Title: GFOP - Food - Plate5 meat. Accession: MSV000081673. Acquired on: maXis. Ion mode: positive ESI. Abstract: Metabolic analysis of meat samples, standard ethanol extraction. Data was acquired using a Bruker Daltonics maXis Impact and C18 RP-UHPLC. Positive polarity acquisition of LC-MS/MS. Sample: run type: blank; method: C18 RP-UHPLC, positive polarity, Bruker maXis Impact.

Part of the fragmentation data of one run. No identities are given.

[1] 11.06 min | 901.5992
* 901.599|999
* 899.774|44
* 899.642|32
* 898.761|26
* 897.747|49
* 823.546|37
* 765.497|42
* 708.446|29
* 707.462|67
* 591.373|33
* 533.333|44
* 475.292|39
* 417.247|35

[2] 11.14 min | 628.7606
* 628.758|999
* 389.247|56

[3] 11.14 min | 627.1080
* 625.033|191
* 624.035|999
* 621.411|154
* 542.012|168
* 409.271|175
* 190.904|142

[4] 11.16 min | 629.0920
* 629.553|78
* 629.428|442
* 629.092|880
* 628.760|999
* 628.410|169
* 628.076|181

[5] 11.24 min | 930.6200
* 930.617|999
* 928.150|39
* 907.625|23
* 881.578|29
* 823.543|51
* 765.490|34
* 707.452|42
* 649.420|34
* 591.379|33
* 533.322|32
* 475.287|54
* 190.898|28
* 157.122|25
* 115.074|32
* 87.044|54

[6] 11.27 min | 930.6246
* 930.622|999
* 928.651|94
* 928.144|64
* 882.585|53
* 707.471|49
* 591.371|55
* 533.329|57
* 475.287|63
* 87.045|73

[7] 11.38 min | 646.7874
* 621.427|999
* 447.284|730
* 337.099|855
* 135.006|778

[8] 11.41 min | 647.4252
* 647.425|999
* 632.763|74
* 632.431|111
* 621.422|79
* 533.335|58
* 447.286|59
* 337.103|119
* 264.271|93
* 135.002|83

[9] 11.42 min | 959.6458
* 959.636|999
* 957.659|41
* 957.167|61
* 823.537|31
* 765.492|38
* 707.456|43
* 649.420|39
* 591.390|37
* 417.241|40

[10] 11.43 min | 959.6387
* 959.641|999
* 957.667|66
* 957.157|68
* 823.533|50
* 765.498|69
* 707.457|45
* 649.407|38
* 533.331|98
* 475.291|49
* 200.122|86
* 87.045|57

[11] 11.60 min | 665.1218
* 651.440|627
* 591.372|712
* 568.363|537
* 447.295|516
* 423.261|500
* 394.247|441
* 135.004|999

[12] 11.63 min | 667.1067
* 667.104|999
* 651.767|110
* 651.429|74
* 649.409|35
* 539.348|36
* 533.339|51
* 481.304|34
* 447.295|44
* 423.265|54
* 409.265|44
* 389.252|33
* 380.750|37
* 380.246|39
* 313.201|39
* 233.180|35
* 134.999|41

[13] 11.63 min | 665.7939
* 651.769|559
* 651.436|743
* 568.365|697
* 510.315|526
* 467.307|579
* 438.287|999
* 135.006|559

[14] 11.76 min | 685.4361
* 685.436|999

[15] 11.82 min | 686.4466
* 686.447|999
* 671.446|24
* 671.117|30
* 475.279|25
* 452.286|30
* 417.247|36
* 365.229|27
* 157.123|24

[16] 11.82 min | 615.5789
* 615.578|999
* 135.002|32

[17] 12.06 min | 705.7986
* 705.800|999
* 691.142|77
* 690.797|63
* 690.456|45
* 690.137|65
* 686.446|62
* 649.425|41
* 597.385|41
* 481.307|99
* 475.286|44
* 423.760|42
* 423.263|58
* 365.231|67
* 135.001|50
* 132.985|45

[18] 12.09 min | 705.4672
* 705.464|999
* 690.800|34
* 690.465|58
* 690.132|83
* 649.404|36
* 539.342|42
* 533.323|59
* 510.331|35
* 475.292|61
* 200.121|36

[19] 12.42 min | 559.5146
* 559.518|999
* 135.001|223
* 132.984|56
